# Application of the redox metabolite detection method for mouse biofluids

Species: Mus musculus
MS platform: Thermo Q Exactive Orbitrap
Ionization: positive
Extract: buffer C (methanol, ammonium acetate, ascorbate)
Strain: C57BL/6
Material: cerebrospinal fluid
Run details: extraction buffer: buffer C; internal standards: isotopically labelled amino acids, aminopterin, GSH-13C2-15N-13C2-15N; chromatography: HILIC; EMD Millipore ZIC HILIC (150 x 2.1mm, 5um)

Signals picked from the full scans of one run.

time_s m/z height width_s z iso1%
58 892.829 2.8e4 41 - -
58 540.446 2.6e4 9 - -
58 535.264 2.4e4 17 - -
58 172.097 2.1e4 14 - -
58 658.508 2.1e4 20 - -
58 472.362 1.9e4 18 - -
60 123.080 2.9e4 51 - -
60 285.200 2.7e4 74 - -
60 665.465 2.6e4 38 - -
60 172.141 2.2e4 21 - -
60 194.997 2.2e4 12 - -
60 193.159 2.2e4 12 - -
60 847.755 2.2e4 53 - -
60 128.071 2.0e4 8 - -
61 157.122 2.4e4 18 - -
61 146.154 2.3e4 30 - -
61 120.044 2.3e4 14 - -
61 336.105 2.2e4 20 - -
61 250.891 2.1e4 30 - -
61 338.341 2.0e4 18 - -
63 616.477 3.3e4 45 - -
63 196.126 2.2e4 18 - -
63 221.074 1.8e4 11 - -
64 317.149 2.8e4 66 - -
64 332.999 2.4e4 15 - -
66 284.206 3.5e4 41 - -
66 273.253 3.2e4 27 - -
66 767.693 3.1e4 18 - -
66 235.180 3.0e4 41 - -
66 168.138 2.7e4 53 - -
66 521.439 2.5e4 38 - -
66 128.143 2.2e4 9 - -
66 279.180 2.2e4 33 - -
66 136.076 2.0e4 15 - -
66 908.858 1.9e4 11 - -
67 138.055 2.7e4 23 - -
67 934.873 2.6e4 17 - -
67 109.101 2.3e4 20 - -
70 121.040 3.0e4 104 - -
70 898.781 2.9e4 39 - -
70 448.350 2.2e4 27 - -
70 404.235 2.1e4 11 - -
70 252.159 2.1e4 9 - -
70 183.138 2.1e4 23 - -
72 278.268 3.3e4 81 - -
72 736.541 2.6e4 14 - -
72 143.082 2.4e4 20 - -
72 464.143 2.1e4 27 - -
73 574.494 3.2e4 32 - -
73 445.119 3.0e4 36 - -
73 164.067 3.0e4 57 - -
73 417.039 3.0e4 23 - -
73 249.206 2.4e4 11 - -
75 339.311 6.7e4 86 - -
75 139.018 3.5e4 81 - -
75 142.086 2.5e4 74 - -
75 411.179 2.5e4 38 - -
75 169.086 2.4e4 26 - -
75 155.047 2.3e4 36 - -
75 127.087 2.1e4 9 - -
75 193.159 1.7e4 12 - -
76 806.721 3.2e4 65 - -
76 535.265 2.6e4 36 - -
76 158.190 2.4e4 42 - -
78 226.159 3.9e4 97 - -
78 436.304 3.1e4 39 - -
78 125.107 2.3e4 27 - -
78 174.112 2.0e4 21 - -
79 223.064 3.0e4 29 - -
79 185.154 2.9e4 47 - -
79 128.071 1.8e4 18 - -
81 907.847 3.5e4 84 - -
82 685.615 3.2e4 89 - -
82 172.097 2.3e4 20 - -
82 332.005 2.1e4 48 - -
84 333.299 2.7e4 44 - -
84 589.449 2.1e4 14 - -
85 74.114 3.0e4 12 - -
85 155.118 3.0e4 54 - -
85 256.175 3.0e4 14 - -
85 332.999 2.5e4 15 - -
85 164.136 2.4e4 8 - -
85 181.122 2.2e4 36 - -
85 182.009 2.2e4 12 - -
85 288.253 2.2e4 9 - -
85 180.110 1.9e4 29 - -
87 191.128 3.2e4 12 - -
87 405.300 2.3e4 15 - -
87 200.201 2.3e4 26 - -
87 252.159 2.3e4 11 - -
87 213.232 1.9e4 9 - -
87 212.164 1.9e4 20 - -
87 126.066 1.8e4 15 - -
87 372.319 1.8e4 15 - -
90 261.121 1.6e4 15 - -
91 448.349 2.3e4 12 - -
91 116.071 1.6e4 18 - -
93 422.337 3.0e4 83 - -
93 305.171 2.4e4 20 - -
93 377.326 2.3e4 24 - -
